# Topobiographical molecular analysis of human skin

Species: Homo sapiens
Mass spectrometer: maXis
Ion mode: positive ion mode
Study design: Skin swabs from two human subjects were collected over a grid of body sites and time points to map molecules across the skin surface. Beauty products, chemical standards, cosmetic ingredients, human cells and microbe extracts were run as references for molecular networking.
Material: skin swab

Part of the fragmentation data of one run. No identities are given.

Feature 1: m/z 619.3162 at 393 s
133.0859 7
142.9374 7
151.0341 3
177.1131 4
239.0848 5
243.1207 5
243.1481 3
257.2488 3
265.1018 3
265.1664 4
301.2703 6
371.2282 6
499.3565 22
500.3625 10
539.4157 36
540.4199 10
598.4603 3
615.9283 3
616.4244 3
616.4943 3
617.4894 5
619.3094 100

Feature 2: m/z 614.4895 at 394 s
131.0693 6
133.0862 12
177.1120 21
207.0661 7
219.2149 5
233.0682 4
265.1645 10
266.1680 5
271.2595 4
287.1986 5
315.2854 8
375.2469 5
415.2502 9
525.3346 5
533.3415 6
539.4159 5
553.4234 4
597.4563 33
598.4589 16
599.4611 7
612.4604 4
614.4817 100

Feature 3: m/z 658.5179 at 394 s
133.0851 3
177.1145 6
233.0717 4
251.0786 4
543.3889 11
561.3973 100
562.4009 44
563.4038 8
577.3681 10
641.4834 11
658.5108 42

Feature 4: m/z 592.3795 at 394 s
131.0738 8
133.0875 19
187.1540 9
190.8631 8
199.1281 8
221.1391 26
233.0769 8
243.1574 9
252.1742 8
258.9278 8
299.7448 9
316.0667 9
323.0145 9
352.2176 8
495.3876 54
496.3896 15
512.4150 100
513.4161 28
514.4777 9
517.3702 10
534.7590 9
588.3684 8

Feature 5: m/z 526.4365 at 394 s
113.1330 7
127.0760 7
133.0880 24
143.1057 7
177.1152 25
178.1136 6
199.1275 12
221.1374 25
271.2661 11
272.2676 9
309.2468 6
310.1932 8
315.2872 13
327.2043 42
328.2066 11
421.3275 7
485.2855 7
507.3818 7
509.4034 100
510.4088 43
511.3983 8
526.4301 98

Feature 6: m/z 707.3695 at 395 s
107.0074 2
221.1374 2
239.0870 3
243.1230 3
265.0951 2
309.1288 5
363.2432 2
407.2750 2
543.3851 2
544.3952 2
587.4124 33
588.4183 14
589.4172 2
603.4019 2
605.4241 4
606.4263 3
607.4268 8
627.4682 2
703.5423 7
704.5419 5
705.5522 2
707.3632 100

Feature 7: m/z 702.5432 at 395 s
587.4125 7
605.4247 100
606.4280 31
607.4293 7
685.5087 7
686.5144 7
702.5359 47

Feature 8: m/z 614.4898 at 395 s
133.0877 4
147.0231 4
173.1456 4
177.1120 5
221.1382 6
271.2639 6
301.1301 4
316.3034 7
323.2289 4
353.2145 5
397.2453 4
397.3483 4
399.3688 5
415.2559 10
435.2503 4
539.4180 9
597.4577 47
598.3105 4
598.4568 22
599.4594 10
612.4735 7
614.4832 100

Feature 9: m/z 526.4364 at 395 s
127.1485 5
133.0868 19
177.1124 17
183.2119 6
199.1267 11
221.1414 14
227.2403 5
230.1529 5
261.1784 5
265.1682 6
271.2682 5
272.2661 5
290.2420 4
315.2875 19
327.2016 43
328.2068 9
343.2163 4
413.2738 4
507.3815 5
509.4058 100
510.4077 23
526.4292 95

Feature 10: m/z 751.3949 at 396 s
195.0613 3
239.0884 1
265.1028 2
283.1146 2
309.1255 2
331.1688 2
587.4243 3
631.4396 32
631.5125 2
632.4405 12
633.4416 5
647.4340 2
649.4457 5
650.4537 13
651.4550 10
652.4590 3
671.4941 5
672.4955 2
730.5417 2
747.5595 9
748.5704 4
751.3888 100

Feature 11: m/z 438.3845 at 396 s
111.1176 9
133.0842 13
155.0984 6
177.1123 12
183.2094 9
191.1268 5
195.1227 5
221.1458 6
239.1498 57
240.1510 20
271.2615 7
310.1529 5
315.2851 9
316.2879 5
333.3025 8
341.2229 6
367.1709 5
396.1247 5
421.3511 100
422.3571 40
423.3525 9
438.3826 8

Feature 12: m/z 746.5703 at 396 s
631.4409 8
649.4506 100
650.4530 29
651.4548 9
729.5348 8
746.5605 39

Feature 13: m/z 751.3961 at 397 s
142.9399 2
221.1365 1
239.0843 3
265.1013 1
407.2744 1
544.3922 1
587.4125 2
631.4396 29
632.4372 10
633.4462 4
649.4522 5
650.4552 16
651.4559 11
652.4543 2
671.4915 7
672.4886 4
707.3409 1
730.5493 2
747.5644 6
748.5675 5
749.5743 3
751.3880 100

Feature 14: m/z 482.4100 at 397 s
113.1324 7
125.1336 4
133.0866 22
177.1136 16
178.1181 4
183.2131 6
199.1264 13
221.1405 17
239.1487 9
265.1596 5
271.2637 5
283.1737 50
315.2901 5
323.2360 5
353.2102 9
384.2337 8
384.7327 4
447.3452 5
465.3799 100
466.3813 26
467.3805 10
482.4043 35

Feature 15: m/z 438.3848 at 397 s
113.1335 10
133.0858 18
155.1020 9
170.0091 5
192.1479 5
195.1254 10
221.1436 7
227.1147 6
239.0485 5
239.1483 52
240.1521 11
243.1512 5
253.2171 5
254.1418 5
315.2884 5
345.1491 5
378.1641 5
389.2813 5
402.7844 6
406.2512 5
421.3534 100
422.3591 21

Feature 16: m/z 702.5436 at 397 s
131.0693 3
133.0867 6
183.2113 3
227.2376 3
256.2315 3
271.2594 3
309.1921 3
315.2936 3
371.0977 2
397.2413 3
399.2728 2
485.3041 3
503.3102 5
587.4055 2
605.4219 39
606.4258 7
607.4204 6
661.9568 3
685.5098 14
686.5123 6
687.5092 3
702.5346 100

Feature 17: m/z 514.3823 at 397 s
133.0865 6
177.1138 4
495.3889 26
496.3936 11
497.3951 3
505.8625 10
506.8685 4
508.3388 5
512.4167 100
514.3759 19

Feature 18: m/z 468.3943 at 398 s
133.0863 25
177.1120 26
178.1147 4
195.1210 3
221.1397 13
239.1508 3
243.1534 4
257.2484 7
265.1658 4
283.1753 34
284.1771 9
301.2712 11
302.2746 4
362.2234 6
362.7228 6
363.3088 6
388.1839 3
451.3629 100
452.3669 21
453.3679 10
462.3314 3
468.3889 24

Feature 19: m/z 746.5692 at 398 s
127.1487 2
133.0857 3
161.1178 2
183.2111 3
209.1713 2
221.1377 5
309.1906 3
315.2881 3
353.1548 2
441.2681 2
507.3665 2
631.4388 2
645.4916 3
646.5165 2
649.4495 54
650.4552 22
651.4575 6
671.4946 5
729.5339 10
730.5402 7
731.5345 2
746.5640 100

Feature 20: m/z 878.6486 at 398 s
133.0856 5
413.1902 4
753.4946 3
763.5181 5
776.5811 3
777.5887 4
778.5723 6
781.5276 79
782.5319 39
783.5332 14
784.5368 4
795.4200 3
803.5609 3
861.6092 4
862.6193 6
878.6407 100

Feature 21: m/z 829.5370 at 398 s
113.0611 6
133.0869 8
138.0847 5
155.1107 5
164.9867 5
177.1101 5
343.2165 5
381.2855 5
387.2561 5
387.2874 5
437.2437 5
513.3555 5
565.8123 6
716.5203 7
732.5466 100
733.5485 29
734.5479 8
737.5013 81
738.5085 14
798.3761 5
817.5843 7
822.5206 6

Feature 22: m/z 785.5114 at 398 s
111.1141 8
124.0795 7
132.1138 7
133.0845 7
164.0763 8
181.0443 7
200.0656 7
215.1424 7
221.0112 8
266.1241 6
306.2509 7
409.2060 6
430.5060 8
573.1615 6
627.4315 8
688.5224 85
689.5233 41
690.5180 8
692.4492 9
693.4736 100
694.4803 7
773.5747 14

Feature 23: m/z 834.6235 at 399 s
133.0876 5
141.1621 1
171.1101 1
177.1104 3
265.1599 2
275.2663 1
278.1070 1
359.0148 1
365.1434 1
388.2505 1
432.0543 1
656.5511 1
684.3118 1
719.4948 2
737.5028 15
738.4998 9
739.5089 2
817.5875 8
818.5952 5
819.6085 1
820.5839 1
834.6133 100

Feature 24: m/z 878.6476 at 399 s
133.0874 4
145.0191 2
271.2661 3
309.1876 3
311.2052 2
341.2619 2
443.2339 2
503.0472 2
679.4133 3
763.4871 2
763.5339 5
776.5568 3
781.5297 14
782.5349 7
783.5323 4
795.4151 2
803.5824 3
804.5505 2
861.6100 7
862.6189 4
863.6203 3
878.6434 100

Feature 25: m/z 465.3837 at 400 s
133.0863 16
169.1932 4
177.1125 13
213.2226 8
221.1361 5
257.2488 10
283.1737 28
284.1764 7
301.2722 6
363.3101 4
407.3353 3
451.3631 100
452.3648 14

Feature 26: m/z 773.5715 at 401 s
117.0916 44
133.0857 77
177.1156 68
187.1432 38
219.1206 40
221.1400 51
227.1478 34
255.2302 33
267.1644 45
271.2646 63
309.1825 52
315.2923 100
353.2227 34
365.9949 41
397.2501 38
441.2607 34
499.3446 88
500.3560 60
529.3296 36
591.3607 34
707.4858 40
769.4951 36

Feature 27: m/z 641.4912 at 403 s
133.0860 93
161.1168 14
177.1115 100
178.1149 18
183.2144 13
221.1393 43
227.2004 20
227.2389 17
228.2423 13
271.2679 22
272.2671 14
309.1961 22
315.2867 26
325.2000 89
326.2058 17
337.1052 56
338.1056 14
341.1736 15
459.2787 39
460.2868 16
638.4238 14
641.4821 94

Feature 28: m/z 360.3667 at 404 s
91.0564 10
105.0341 14
113.0251 9
137.0959 8
159.0293 15
163.0762 61
164.0839 8
189.0436 9
268.3038 14
271.1537 9
301.1302 7
317.1598 8
342.8556 7
344.1821 8
358.2899 6
358.3469 7
360.3624 100

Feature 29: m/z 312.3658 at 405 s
92.0357 1
117.0692 2
125.1003 1
149.0598 2
217.0332 1
247.1262 1
251.1397 1
251.2410 1
282.1833 1
310.1275 1
310.2122 1
310.3522 1
312.3629 100

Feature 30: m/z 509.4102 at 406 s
89.0599 8
127.1487 20
133.0863 66
177.1133 61
181.1940 15
183.2142 19
214.1199 15
221.1373 42
255.2330 33
256.2370 12
271.2573 24
272.2736 9
283.1764 15
310.1984 14
315.2946 12
327.2019 100
328.2034 43
389.2208 9
465.3748 12
467.8020 12
485.8059 12
509.4051 69

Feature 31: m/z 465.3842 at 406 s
89.0562 10
126.0649 8
133.0858 68
134.0898 12
161.1202 8
177.1121 44
183.0668 8
183.0991 14
183.2095 11
195.1214 29
221.1362 16
239.1454 21
255.2294 15
265.1647 11
271.2612 8
283.1761 100
284.1764 17
315.2947 10
327.2013 8
421.3498 10
463.2987 9
465.3784 62

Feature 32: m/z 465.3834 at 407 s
93.0704 8
113.1343 13
126.1364 15
127.1477 12
133.0859 82
135.1012 8
151.0984 8
177.1108 48
178.1153 14
183.2152 12
195.1384 9
211.2004 8
221.1424 12
227.2765 8
239.1465 15
271.2636 22
283.1754 100
284.1780 23
285.1949 8
295.0784 8
379.1879 8
465.3778 64

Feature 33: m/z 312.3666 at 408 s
105.0320 1
111.1182 1
149.0607 2
158.1936 1
165.1628 1
177.0405 1
191.1762 1
193.1274 1
194.1344 1
239.2370 1
255.2077 1
255.2617 1
267.9302 1
290.1640 1
312.3629 100

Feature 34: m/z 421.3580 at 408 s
127.1537 12
133.0861 44
151.0977 16
177.1117 33
183.2094 24
185.0873 13
195.1217 22
213.0779 20
214.0762 10
217.0333 12
221.1426 13
239.0907 9
239.1494 100
240.1536 43
255.2261 12
259.1553 14
361.2126 11
377.3225 19
386.0556 9
397.2078 14
398.1968 10
419.1306 8

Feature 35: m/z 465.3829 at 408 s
95.0933 8
121.1055 9
133.0863 37
135.1220 12
147.0809 8
177.1123 26
178.1172 8
183.2071 8
184.2253 10
195.1278 8
228.2396 9
239.1470 11
275.1935 8
283.1767 100
284.1789 17
317.6945 11
355.3061 9
375.3224 9
385.1694 9
399.1733 9
429.0837 8
465.3790 21

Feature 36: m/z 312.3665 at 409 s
105.0320 1
149.0587 3
149.1302 1
155.1378 1
192.1919 1
195.1079 1
262.2172 1
280.1496 1
290.1166 1
295.2627 1
301.3301 1
312.3628 100

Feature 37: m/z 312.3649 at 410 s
97.1007 1
99.0796 1
105.0341 1
149.0259 1
149.0600 1
161.0963 1
176.1555 1
185.0818 1
194.1622 1
214.0239 1
253.2519 1
279.2420 1
281.0622 1
291.8870 1
293.1758 1
293.2116 1
293.2473 1
296.2612 1
312.3626 100

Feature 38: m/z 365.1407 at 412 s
119.0712 6
123.1158 13
125.0158 7
149.1363 6
163.1430 6
187.0943 6
243.1023 6
307.2016 7
315.1908 14
325.2033 12
333.1987 6
333.2785 6
335.2013 7
347.3171 6
362.3035 6
365.1360 100

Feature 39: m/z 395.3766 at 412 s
87.9434 3
105.0698 4
107.0722 7
113.1363 6
117.0703 3
133.0873 19
134.0864 6
151.0944 7
177.1110 11
183.2142 5
195.1235 100
196.1264 15
227.2527 4
229.1929 3
272.2663 3
315.2806 3
330.1464 3
330.3126 3
339.2392 3
368.1967 3
377.3268 38
378.3298 7

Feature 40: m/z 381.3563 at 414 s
106.0742 7
107.0849 13
130.1355 7
133.1019 8
135.1152 7
141.0063 8
145.0998 19
147.1148 12
150.9691 7
151.0937 7
159.1158 11
174.1323 7
191.1874 7
217.1563 7
241.1931 11
271.2484 8
273.2678 8
282.2492 8
287.2782 12
358.2469 8
365.2780 8
381.3512 100

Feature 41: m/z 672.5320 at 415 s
115.1124 31
133.0868 30
141.1645 31
168.1092 34
173.1561 100
175.1332 31
177.1174 46
211.1196 31
231.1957 42
232.1991 30
255.2142 34
255.2363 31
256.2353 76
269.2467 31
289.2368 41
294.6961 35
317.2115 41
347.2870 31
355.2801 59
439.1790 32
508.2778 31
655.4974 51

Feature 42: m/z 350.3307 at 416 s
133.0872 15
141.1668 3
151.0972 100
152.1026 13
153.0990 4
183.2084 7
331.2671 4
333.3018 23

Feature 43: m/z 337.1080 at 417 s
106.0757 75
121.0968 53
128.9861 69
129.0897 58
151.1033 67
171.0007 75
176.1554 53
201.1637 58
213.0506 58
214.0238 58
245.1205 58
265.2521 69
274.1621 100
291.2012 56
308.2044 67
312.1377 58
317.1773 58
319.2840 53
327.6977 61
328.2162 53
335.1839 42
335.2519 72

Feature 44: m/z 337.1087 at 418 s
109.0987 4
111.0888 5
133.0991 3
151.0983 4
165.1270 4
177.1648 5
181.1618 6
205.1506 4
207.1001 4
265.8967 4
289.1994 4
301.2022 4
335.1834 7
335.2140 4
335.2520 10
337.1044 100

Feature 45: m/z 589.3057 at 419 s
142.9389 5
195.0635 3
239.0880 4
265.1042 3
279.1123 2
282.1267 4
283.1136 2
285.1734 2
371.3026 2
441.3246 2
469.3498 5
470.3542 4
485.3447 4
495.3677 2
509.3600 2
510.3459 2
510.4361 2
528.3521 2
546.3596 2
551.3675 2
569.3668 5
589.2989 100

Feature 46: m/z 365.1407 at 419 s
138.0239 29
144.9643 26
146.9965 30
147.0664 25
147.0881 26
149.0258 25
174.9853 25
189.0080 31
201.1468 39
227.2090 30
243.0993 36
251.0451 86
252.0488 30
281.1221 26
285.1345 33
303.1505 100
304.1490 32
321.1592 49
324.1731 29
328.2595 32
339.1636 70
363.2923 35

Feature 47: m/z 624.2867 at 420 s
105.0337 26
107.0383 8
107.0897 7
116.0785 9
121.1012 9
127.0871 7
163.0767 100
164.0777 23
217.0770 7
221.1168 25
233.0690 9
251.0766 7
261.1815 8
309.2816 7
369.1335 10
427.1798 13
429.3727 7
429.4050 8
547.3630 10
621.4395 11
622.0294 11
622.4422 7

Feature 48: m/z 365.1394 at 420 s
95.0875 2
129.0694 3
135.0920 3
151.0960 3
158.9799 3
166.0840 3
177.1121 3
189.1612 2
190.1715 2
191.1818 2
243.0918 2
251.0478 10
291.1539 3
321.1565 6
324.2592 3
333.2021 3
339.1673 4
343.1427 3
343.2385 3
344.1767 4
363.3130 3
365.1370 100

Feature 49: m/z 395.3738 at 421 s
99.0440 12
105.0686 16
107.0870 13
119.0871 12
133.0862 27
145.1027 22
151.0980 11
159.1176 22
173.1315 23
177.1124 28
195.1235 98
196.1281 17
199.1494 17
255.2155 13
271.2624 11
275.2751 11
283.2430 11
289.2882 11
313.2953 11
377.3253 100
378.3322 24
395.3684 92

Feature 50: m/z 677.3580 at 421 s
133.0831 3
161.1001 3
191.1048 3
239.0890 4
283.1092 5
295.6900 3
309.2863 9
337.1011 5
365.1364 5
387.2000 4
409.2461 3
469.3570 4
514.4189 3
528.7074 3
557.4014 25
558.4064 11
575.4119 4
576.4131 6
627.9193 3
675.3902 3
675.4619 6
677.3519 100

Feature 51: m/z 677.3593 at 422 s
195.1012 3
208.1459 3
237.0759 3
239.0873 3
271.2517 4
337.0972 4
338.1086 3
365.1298 10
366.1353 4
441.3228 3
557.4034 11
558.4045 9
559.4135 4
575.4221 3
576.4346 6
597.3929 3
598.4619 5
625.4405 3
630.3925 3
666.4244 3
675.4694 3
677.3512 100

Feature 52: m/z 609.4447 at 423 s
124.0794 7
133.0894 8
136.1013 6
163.0760 6
169.0383 6
177.1093 9
229.1957 7
241.2018 8
287.2655 6
311.2492 8
353.2255 6
355.2274 6
365.1260 5
395.3677 41
396.3743 23
531.3867 14
532.3931 10
560.9047 6
600.9197 13
601.4220 28
601.9240 9
609.4371 100

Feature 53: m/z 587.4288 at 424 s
111.0763 3
125.1313 3
133.0851 9
135.1196 3
166.0890 3
215.9303 3
235.1269 3
326.2755 3
371.7834 5
405.2272 4
454.8231 3
536.8973 5
538.8736 3
544.3829 4
578.9108 15
579.4127 8
579.9197 6
580.4160 3
581.8953 7
582.4033 3
585.4604 3
587.4252 100

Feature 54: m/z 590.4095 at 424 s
91.0598 9
135.1035 10
139.0582 10
144.0800 18
177.1158 13
221.1478 9
243.1541 9
337.1118 16
338.1266 9
411.3598 18
480.8017 14
539.8510 9
541.3302 9
578.9108 17
579.4123 15
579.9238 17
580.4139 9
581.3899 16
587.4241 78
587.9246 100
588.4294 28
590.4012 89

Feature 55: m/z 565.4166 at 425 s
102.0662 3
133.0855 8
139.1497 3
155.1008 3
289.1592 3
327.7555 2
333.1826 4
403.2993 2
427.2067 4
461.2635 5
500.7666 2
505.8558 3
514.3756 8
517.3542 3
528.8629 3
556.8997 17
557.3989 14
558.3912 4
559.3758 9
560.8999 3
563.8816 2
565.4117 100

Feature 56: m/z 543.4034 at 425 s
124.0795 5
133.0869 10
175.1438 6
177.1132 6
264.7054 4
305.7361 4
328.2560 5
329.3070 5
350.2726 5
374.2603 4
377.2114 7
454.0181 4
457.3156 4
495.8404 7
509.9884 7
534.8050 4
534.8824 49
535.3864 14
535.8886 16
537.3642 13
537.8613 12
543.3985 100

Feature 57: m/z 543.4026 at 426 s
133.0867 4
134.0909 3
159.1203 2
166.0891 3
177.1094 4
210.1096 2
243.1573 4
277.0933 3
287.6937 2
295.6866 2
352.7587 3
509.9951 3
534.8812 26
535.3870 13
535.8846 8
536.3954 4
537.3630 15
537.4795 2
537.8657 8
538.8593 3
540.4579 3
543.3983 100

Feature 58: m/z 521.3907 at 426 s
133.0882 14
139.1497 5
227.1643 4
243.1511 4
333.1926 6
339.7152 7
361.2142 6
414.7610 4
415.2703 7
457.1625 5
469.2674 4
480.1974 5
500.9979 4
512.8699 30
513.3726 37
513.8688 11
514.3287 5
514.3757 4
515.3527 25
515.8550 6
519.3820 4
521.3845 100

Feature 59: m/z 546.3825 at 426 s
133.0876 16
146.0964 8
177.1116 10
255.1411 8
285.2843 9
295.6969 8
371.7912 10
377.2006 8
427.3062 9
534.8833 31
535.3860 41
535.8849 18
536.3870 11
537.3579 33
537.8661 17
538.3704 17
538.8724 11
543.4001 64
543.8979 100
544.3395 11
544.4036 46
546.3775 84

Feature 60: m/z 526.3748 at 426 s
159.1228 4
177.1135 4
197.2242 6
199.1282 5
227.1628 6
232.1311 6
243.1542 4
254.1390 8
265.1685 10
285.2731 4
317.2270 4
320.6853 4
413.2916 4
509.4053 5
515.3491 21
515.8478 13
516.3520 8
523.3404 8
523.8618 100
524.3634 65
524.5625 4
524.8687 24
